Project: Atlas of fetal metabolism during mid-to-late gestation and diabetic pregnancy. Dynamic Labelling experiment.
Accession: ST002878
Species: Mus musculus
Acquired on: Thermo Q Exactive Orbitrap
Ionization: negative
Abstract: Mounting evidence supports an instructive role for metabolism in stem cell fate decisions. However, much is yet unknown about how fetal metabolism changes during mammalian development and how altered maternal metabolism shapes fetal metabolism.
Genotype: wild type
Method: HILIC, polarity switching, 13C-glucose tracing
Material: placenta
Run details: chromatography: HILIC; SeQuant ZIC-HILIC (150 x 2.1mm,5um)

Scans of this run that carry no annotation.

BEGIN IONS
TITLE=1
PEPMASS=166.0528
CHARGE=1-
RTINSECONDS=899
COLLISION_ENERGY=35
166.0528 100
80.9635 3
79.9558 38
END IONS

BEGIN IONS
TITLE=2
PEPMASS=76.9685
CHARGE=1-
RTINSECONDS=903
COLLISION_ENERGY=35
76.9685 100
59.9658 1
58.9704 1
END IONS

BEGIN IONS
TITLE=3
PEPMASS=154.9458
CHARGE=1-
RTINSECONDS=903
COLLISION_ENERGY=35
154.9456 100
136.9478 1
76.9685 1
END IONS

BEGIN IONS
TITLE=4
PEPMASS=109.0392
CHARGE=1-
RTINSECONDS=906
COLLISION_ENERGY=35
104.1583 92
97.6791 88
91.4251 100
78.7075 82
71.9741 81
65.2881 81
END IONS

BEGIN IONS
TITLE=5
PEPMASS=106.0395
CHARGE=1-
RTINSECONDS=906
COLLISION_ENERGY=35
106.0395 100
65.0130 14
64.0177 9
55.6723 1
END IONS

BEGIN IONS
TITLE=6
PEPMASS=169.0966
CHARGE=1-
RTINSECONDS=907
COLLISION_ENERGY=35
169.0966 100
125.0956 10
103.9961 3
71.0125 5
END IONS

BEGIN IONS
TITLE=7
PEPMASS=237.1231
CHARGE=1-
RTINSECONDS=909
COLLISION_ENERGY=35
237.1234 100
214.7603 3
193.1329 17
105.1109 2
85.9783 2
54.9856 2
51.9646 2
END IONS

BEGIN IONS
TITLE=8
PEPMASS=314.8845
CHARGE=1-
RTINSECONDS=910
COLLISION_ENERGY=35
314.8847 100
296.8741 88
274.8918 12
158.8915 4
72.0478 4
66.9089 3
END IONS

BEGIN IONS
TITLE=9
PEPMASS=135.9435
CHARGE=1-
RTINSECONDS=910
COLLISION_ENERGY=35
135.9434 62
109.9404 100
109.0387 5
103.0234 3
96.0317 5
94.0400 3
65.0129 3
62.9467 3
END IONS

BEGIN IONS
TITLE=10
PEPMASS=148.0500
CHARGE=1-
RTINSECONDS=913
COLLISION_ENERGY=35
127.5488 87
106.0394 100
102.3531 87
69.4406 96
57.6792 73
END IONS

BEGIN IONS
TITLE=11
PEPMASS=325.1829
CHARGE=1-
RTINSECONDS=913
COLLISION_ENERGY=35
325.1827 100
274.7653 3
183.0102 8
175.9253 2
64.9687 2
61.0608 2
END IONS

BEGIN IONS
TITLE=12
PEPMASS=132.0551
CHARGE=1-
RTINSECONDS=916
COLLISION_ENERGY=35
115.9191 100
115.0021 20
106.0399 24
92.0314 8
91.0287 13
71.0123 14
65.0130 12
END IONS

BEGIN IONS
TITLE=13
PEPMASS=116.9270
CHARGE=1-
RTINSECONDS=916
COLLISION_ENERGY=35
116.9269 100
99.9242 21
73.0280 2
END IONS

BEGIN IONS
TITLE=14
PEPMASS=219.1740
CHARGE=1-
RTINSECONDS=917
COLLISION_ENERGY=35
219.1741 100
78.9578 1
END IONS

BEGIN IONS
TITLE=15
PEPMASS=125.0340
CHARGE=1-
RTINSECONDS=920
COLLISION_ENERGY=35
125.0335 100
122.9724 24
112.8772 22
110.0091 22
83.0480 21
65.9970 18
END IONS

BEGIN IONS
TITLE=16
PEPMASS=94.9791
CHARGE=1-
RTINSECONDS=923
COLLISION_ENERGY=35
94.9791 52
76.9685 100
END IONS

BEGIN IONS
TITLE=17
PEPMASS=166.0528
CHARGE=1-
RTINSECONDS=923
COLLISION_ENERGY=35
166.0528 100
80.9636 3
79.9558 38
END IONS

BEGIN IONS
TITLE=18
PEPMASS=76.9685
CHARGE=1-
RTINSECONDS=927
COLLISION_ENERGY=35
76.9685 100
59.9657 1
58.9704 1
END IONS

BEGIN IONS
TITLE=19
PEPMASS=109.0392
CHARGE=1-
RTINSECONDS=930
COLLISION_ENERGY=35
83.2323 63
83.0491 63
73.0664 65
72.3331 61
68.0128 100
END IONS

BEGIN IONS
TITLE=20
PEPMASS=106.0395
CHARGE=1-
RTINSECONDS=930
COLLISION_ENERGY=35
106.0394 100
79.0288 2
65.0130 15
64.0178 10
END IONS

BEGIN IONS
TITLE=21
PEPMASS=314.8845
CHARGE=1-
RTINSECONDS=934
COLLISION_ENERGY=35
314.8844 100
296.8741 86
296.8407 5
274.8925 14
54.0505 2
END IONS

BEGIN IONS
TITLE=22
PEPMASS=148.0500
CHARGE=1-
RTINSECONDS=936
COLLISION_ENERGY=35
88.9244 100
79.9558 100
67.4966 90
58.8107 85
END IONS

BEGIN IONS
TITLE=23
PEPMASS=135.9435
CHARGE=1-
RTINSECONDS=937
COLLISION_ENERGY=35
135.9435 61
123.9210 3
109.9404 100
96.0309 4
END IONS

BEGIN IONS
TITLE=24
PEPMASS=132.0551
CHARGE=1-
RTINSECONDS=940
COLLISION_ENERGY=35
115.9191 100
115.0020 31
106.0392 15
91.0284 21
65.0128 15
END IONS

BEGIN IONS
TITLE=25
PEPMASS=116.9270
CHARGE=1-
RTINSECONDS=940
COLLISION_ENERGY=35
116.9269 100
99.9242 21
73.0280 2
60.9916 1
END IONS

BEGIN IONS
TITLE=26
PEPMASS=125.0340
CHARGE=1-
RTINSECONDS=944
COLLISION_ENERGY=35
125.0340 100
67.0286 39
65.9971 32
END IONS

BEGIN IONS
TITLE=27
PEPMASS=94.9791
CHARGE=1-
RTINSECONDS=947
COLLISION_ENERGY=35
94.9791 54
76.9685 100
58.9704 1
END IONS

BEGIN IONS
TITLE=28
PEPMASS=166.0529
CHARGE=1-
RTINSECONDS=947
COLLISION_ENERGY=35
166.0528 100
80.9636 3
79.9558 36
END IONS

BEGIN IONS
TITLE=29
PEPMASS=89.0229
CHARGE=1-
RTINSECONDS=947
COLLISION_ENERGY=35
89.0229 100
73.0100 15
71.0604 6
END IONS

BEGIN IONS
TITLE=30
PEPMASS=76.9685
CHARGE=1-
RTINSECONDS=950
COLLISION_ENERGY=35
76.9685 100
59.9658 1
58.9704 1
END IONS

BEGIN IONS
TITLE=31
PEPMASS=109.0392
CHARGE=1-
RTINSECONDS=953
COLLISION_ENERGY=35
72.0158 73
68.0127 100
END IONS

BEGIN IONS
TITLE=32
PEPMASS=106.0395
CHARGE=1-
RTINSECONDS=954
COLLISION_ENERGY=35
106.0395 100
104.0536 1
72.0026 1
65.0130 19
64.0177 11
END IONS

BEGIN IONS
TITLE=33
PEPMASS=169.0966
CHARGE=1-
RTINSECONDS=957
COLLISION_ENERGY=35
169.0968 100
71.0121 6
END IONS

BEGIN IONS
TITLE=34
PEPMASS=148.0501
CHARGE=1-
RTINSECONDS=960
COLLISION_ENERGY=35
121.0281 71
114.4946 65
108.7241 59
106.8082 59
106.0395 100
97.1283 57
71.2593 51
69.2715 53
END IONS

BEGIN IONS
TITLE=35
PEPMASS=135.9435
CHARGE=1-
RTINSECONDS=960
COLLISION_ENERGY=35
135.9435 62
109.9404 100
109.0390 5
102.1162 3
96.0314 3
94.0819 3
54.0804 3
END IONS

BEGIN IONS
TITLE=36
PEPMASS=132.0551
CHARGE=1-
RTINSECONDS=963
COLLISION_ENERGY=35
115.9191 100
115.0020 13
106.0390 11
91.0285 15
71.0123 7
65.0129 20
END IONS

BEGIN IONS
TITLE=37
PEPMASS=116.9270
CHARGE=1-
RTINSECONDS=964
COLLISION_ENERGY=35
116.9269 100
99.9242 22
73.0279 2
60.9916 1
END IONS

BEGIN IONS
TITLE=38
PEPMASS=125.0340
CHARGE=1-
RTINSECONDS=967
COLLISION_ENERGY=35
125.0341 100
104.9839 17
94.9792 15
65.0530 15
END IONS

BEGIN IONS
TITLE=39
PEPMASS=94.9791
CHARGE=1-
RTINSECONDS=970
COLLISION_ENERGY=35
94.9791 53
76.9685 100
58.9703 1
END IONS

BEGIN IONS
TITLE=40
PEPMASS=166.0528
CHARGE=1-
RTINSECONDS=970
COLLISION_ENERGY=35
166.0528 100
80.9636 3
79.9558 38
END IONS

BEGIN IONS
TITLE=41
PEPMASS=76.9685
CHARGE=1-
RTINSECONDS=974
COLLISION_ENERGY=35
76.9685 100
59.9659 1
58.9705 2
END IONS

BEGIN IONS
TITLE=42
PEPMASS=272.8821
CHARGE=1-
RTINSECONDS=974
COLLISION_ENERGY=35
272.8824 6
254.9173 4
254.8725 4
136.9541 2
116.9269 100
END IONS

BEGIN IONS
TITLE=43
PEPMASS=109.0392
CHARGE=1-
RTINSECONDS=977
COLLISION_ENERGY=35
107.0854 37
97.9171 40
68.0126 100
67.2357 36
56.6526 35
END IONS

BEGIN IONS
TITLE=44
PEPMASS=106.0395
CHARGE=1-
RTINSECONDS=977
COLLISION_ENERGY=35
106.0395 100
65.0130 15
64.0178 10
55.0146 1
END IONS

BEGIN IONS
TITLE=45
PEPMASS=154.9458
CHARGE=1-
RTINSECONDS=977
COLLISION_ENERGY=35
154.9457 100
141.9772 1
136.9474 3
76.9686 1
END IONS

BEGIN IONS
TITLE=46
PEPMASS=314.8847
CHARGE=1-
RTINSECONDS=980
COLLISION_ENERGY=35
314.8847 100
296.8739 100
296.8404 6
274.8937 15
201.0945 3
112.0281 3
78.0015 3
END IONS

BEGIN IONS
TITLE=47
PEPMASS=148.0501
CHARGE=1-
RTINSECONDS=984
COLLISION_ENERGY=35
139.8858 100
72.9311 75
69.1074 80
END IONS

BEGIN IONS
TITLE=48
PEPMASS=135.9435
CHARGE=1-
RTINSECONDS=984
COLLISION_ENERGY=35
135.9434 76
118.0393 4
109.9405 100
109.0388 7
106.0394 5
96.0315 5
60.0392 3
53.0042 3
END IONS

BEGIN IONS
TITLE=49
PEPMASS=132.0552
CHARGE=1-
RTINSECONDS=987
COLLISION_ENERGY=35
115.9191 100
115.0019 17
106.0395 26
91.0286 19
65.0130 17
END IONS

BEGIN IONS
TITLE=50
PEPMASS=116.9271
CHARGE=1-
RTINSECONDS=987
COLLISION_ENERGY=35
116.9269 100
99.9242 20
90.0082 1
73.0279 2
60.9916 1
END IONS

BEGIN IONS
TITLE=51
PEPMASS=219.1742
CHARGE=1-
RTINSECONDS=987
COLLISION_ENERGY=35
219.1741 100
135.0772 1
END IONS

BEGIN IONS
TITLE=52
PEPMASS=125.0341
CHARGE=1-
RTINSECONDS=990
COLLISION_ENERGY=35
125.0340 100
65.9972 23
END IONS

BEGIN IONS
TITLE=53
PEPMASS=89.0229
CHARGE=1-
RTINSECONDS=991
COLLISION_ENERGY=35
89.0228 100
73.0100 15
END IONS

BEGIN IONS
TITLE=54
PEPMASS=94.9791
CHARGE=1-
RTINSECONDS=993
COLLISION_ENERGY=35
94.9791 50
76.9685 100
58.9705 2
END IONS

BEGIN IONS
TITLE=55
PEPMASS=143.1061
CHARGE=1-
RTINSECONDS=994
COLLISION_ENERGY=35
143.1062 100
120.8750 5
101.0706 5
99.0435 9
END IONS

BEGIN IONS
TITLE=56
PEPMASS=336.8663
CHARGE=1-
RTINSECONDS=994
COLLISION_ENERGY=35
336.8669 100
206.5580 4
185.4228 4
170.3488 4
81.3881 3
74.7755 3
67.5049 4
67.1413 4
66.3314 3
50.9395 3
END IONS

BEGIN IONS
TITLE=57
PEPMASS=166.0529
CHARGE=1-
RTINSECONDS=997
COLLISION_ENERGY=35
166.0528 100
80.9636 3
79.9558 37
END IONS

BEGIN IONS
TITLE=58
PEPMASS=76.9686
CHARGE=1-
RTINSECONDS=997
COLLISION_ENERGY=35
76.9685 100
59.9838 1
59.9657 1
58.9705 2
END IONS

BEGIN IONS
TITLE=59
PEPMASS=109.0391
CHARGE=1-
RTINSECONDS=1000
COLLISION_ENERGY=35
83.0728 43
81.0436 41
68.0126 100
END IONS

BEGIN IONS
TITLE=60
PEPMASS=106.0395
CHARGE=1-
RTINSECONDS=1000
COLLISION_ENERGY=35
106.0395 100
77.0840 1
65.0130 14
64.0178 10
END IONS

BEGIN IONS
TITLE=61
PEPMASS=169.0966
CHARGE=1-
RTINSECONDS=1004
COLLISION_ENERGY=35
169.0970 100
125.0961 6
71.0123 6
END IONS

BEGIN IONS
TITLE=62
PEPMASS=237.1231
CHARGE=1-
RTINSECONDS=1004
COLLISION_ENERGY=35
237.1235 100
213.9720 2
193.1329 13
145.0111 2
78.9579 2
END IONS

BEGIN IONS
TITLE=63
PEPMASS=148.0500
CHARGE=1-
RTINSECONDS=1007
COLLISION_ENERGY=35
121.0270 70
115.1261 45
106.0395 100
59.0740 39
END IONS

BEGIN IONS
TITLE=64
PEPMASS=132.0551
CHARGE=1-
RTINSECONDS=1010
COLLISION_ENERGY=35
119.8470 10
115.9191 100
115.0022 19
106.0393 44
94.0687 10
91.0284 24
82.0394 17
67.0287 10
65.0129 19
END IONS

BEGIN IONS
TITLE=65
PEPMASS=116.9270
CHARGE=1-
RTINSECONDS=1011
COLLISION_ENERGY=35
116.9269 100
99.9243 21
90.0085 1
73.0281 2
60.9916 1
END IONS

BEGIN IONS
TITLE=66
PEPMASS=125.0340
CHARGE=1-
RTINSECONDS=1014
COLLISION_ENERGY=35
125.0340 100
67.0285 17
56.9605 15
END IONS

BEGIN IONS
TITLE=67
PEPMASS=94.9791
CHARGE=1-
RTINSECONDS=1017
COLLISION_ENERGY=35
94.9791 52
76.9685 100
58.9704 2
END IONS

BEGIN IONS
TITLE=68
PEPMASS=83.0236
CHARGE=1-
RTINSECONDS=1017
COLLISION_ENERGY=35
83.0235 100
67.9010 3
END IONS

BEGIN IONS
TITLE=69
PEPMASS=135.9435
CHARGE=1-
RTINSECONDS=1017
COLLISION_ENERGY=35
135.9434 68
124.0269 3
109.9404 100
106.0397 4
96.0318 6
87.1151 3
67.0290 4
END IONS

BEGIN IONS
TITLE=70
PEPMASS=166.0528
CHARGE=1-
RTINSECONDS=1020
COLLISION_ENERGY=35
166.0528 100
80.9636 3
79.9557 35
END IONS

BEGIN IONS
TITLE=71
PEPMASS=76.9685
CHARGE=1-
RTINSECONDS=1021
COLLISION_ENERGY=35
76.9685 100
59.9658 1
58.9704 2
END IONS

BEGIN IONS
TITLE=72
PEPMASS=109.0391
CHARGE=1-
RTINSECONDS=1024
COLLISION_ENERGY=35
93.2659 34
85.1941 36
78.5388 34
70.5839 36
68.0126 100
64.1205 37
END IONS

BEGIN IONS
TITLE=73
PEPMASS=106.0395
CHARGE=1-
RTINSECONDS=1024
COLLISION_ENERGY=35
106.0395 100
79.0286 1
77.9470 1
65.0130 15
64.0177 8
52.0622 1
END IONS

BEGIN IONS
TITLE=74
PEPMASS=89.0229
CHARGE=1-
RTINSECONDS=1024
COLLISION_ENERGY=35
89.0229 100
73.0100 18
END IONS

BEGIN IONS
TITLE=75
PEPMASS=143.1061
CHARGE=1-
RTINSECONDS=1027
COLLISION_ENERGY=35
143.1060 100
99.0437 10
82.9041 4
72.1018 4
50.9525 3
END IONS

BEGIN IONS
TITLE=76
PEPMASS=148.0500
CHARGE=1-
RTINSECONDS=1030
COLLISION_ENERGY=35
122.0344 77
106.0397 100
78.3386 57
54.4677 51
END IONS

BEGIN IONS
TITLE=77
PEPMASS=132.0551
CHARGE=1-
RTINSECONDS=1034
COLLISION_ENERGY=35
115.9190 100
115.0020 33
106.0395 37
91.0286 29
82.0394 14
71.0121 18
70.9782 11
68.9944 10
65.0129 27
END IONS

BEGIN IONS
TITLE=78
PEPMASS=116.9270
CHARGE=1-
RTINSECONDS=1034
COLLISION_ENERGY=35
116.9269 100
99.9242 21
90.0082 1
73.0279 2
60.9916 1
END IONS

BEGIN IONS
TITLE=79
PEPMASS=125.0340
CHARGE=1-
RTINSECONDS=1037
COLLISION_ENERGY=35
125.0341 100
65.9970 17
END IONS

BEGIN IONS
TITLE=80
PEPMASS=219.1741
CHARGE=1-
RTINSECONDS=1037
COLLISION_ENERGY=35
219.1742 100
78.9573 1
62.0260 1
END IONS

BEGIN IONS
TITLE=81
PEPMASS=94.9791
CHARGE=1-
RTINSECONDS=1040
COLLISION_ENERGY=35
94.9791 51
76.9685 100
58.9704 2
END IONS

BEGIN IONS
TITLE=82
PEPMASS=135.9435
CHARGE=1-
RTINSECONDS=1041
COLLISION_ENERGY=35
135.9434 73
118.0395 6
109.9404 100
109.0394 6
106.0394 5
96.0315 6
79.8802 3
76.0513 3
67.0285 5
61.0086 3
END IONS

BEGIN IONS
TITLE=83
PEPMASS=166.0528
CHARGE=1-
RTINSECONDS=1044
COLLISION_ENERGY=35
166.0528 100
80.9636 3
79.9558 38
END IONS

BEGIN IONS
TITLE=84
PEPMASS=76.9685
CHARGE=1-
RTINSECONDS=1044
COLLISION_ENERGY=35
76.9685 100
59.9837 1
59.9658 1
58.9704 2
END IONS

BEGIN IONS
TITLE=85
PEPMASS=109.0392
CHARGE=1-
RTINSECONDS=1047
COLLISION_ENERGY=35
91.1051 33
87.4792 35
81.4690 36
78.5388 30
74.0804 31
68.0125 100
63.7748 36
54.3124 31
50.0829 29
END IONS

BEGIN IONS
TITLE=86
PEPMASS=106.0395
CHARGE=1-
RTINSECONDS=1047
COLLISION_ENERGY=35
106.0395 100
79.0289 1
65.0130 14
64.0177 10
END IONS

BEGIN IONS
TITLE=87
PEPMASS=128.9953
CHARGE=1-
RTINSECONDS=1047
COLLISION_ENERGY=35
128.9954 100
102.9186 3
85.0279 9
83.0486 4
75.9936 4
68.9943 70
58.9924 78
END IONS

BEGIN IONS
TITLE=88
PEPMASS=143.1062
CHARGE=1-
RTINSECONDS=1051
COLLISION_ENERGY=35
143.1062 100
101.0700 6
99.0435 11
END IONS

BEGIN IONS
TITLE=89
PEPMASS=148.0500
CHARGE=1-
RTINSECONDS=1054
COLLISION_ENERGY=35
138.8221 61
122.0345 61
121.0511 66
106.0393 100
91.0454 59
END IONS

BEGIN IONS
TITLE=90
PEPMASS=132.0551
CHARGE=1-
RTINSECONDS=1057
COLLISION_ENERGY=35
115.9192 100
115.0021 21
106.0392 35
91.0287 37
82.0397 15
51.9212 12
END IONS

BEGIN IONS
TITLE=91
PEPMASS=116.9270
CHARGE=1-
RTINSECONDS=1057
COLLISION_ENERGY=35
116.9269 100
99.9242 22
90.0082 1
73.0280 2
60.9915 1
END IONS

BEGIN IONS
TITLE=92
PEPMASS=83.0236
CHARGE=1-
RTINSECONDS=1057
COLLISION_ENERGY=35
83.0236 100
58.0177 2
END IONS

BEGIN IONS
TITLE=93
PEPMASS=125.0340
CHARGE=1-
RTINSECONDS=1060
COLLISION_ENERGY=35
125.0342 100
97.0387 18
77.0837 14
67.0289 25
66.9006 13
65.9972 16
END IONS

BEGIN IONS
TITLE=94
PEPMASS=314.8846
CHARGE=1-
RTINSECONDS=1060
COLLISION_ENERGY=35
314.8843 100
296.8737 91
274.8915 16
93.8774 3
END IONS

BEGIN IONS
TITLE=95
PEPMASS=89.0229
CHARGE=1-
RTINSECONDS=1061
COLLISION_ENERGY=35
89.0228 100
73.0100 16
72.9416 5
69.9683 5
END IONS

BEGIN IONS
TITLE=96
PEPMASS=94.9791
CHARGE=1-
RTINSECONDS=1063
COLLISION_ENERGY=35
94.9791 49
76.9685 100
58.9704 3
END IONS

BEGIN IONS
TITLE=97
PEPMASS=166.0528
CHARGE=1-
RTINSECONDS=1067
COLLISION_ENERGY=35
166.0528 100
80.9637 3
79.9558 35
END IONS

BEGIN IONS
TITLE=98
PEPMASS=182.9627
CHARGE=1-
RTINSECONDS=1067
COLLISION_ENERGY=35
156.0546 10
112.9596 100
89.0365 9
61.9120 8
END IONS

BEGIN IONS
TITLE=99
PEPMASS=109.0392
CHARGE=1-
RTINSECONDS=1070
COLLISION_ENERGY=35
70.5892 24
68.0127 100
END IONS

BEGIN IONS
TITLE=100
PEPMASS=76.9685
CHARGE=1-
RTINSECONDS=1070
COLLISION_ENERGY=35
76.9685 100
59.9839 1
59.9658 1
58.9705 2
END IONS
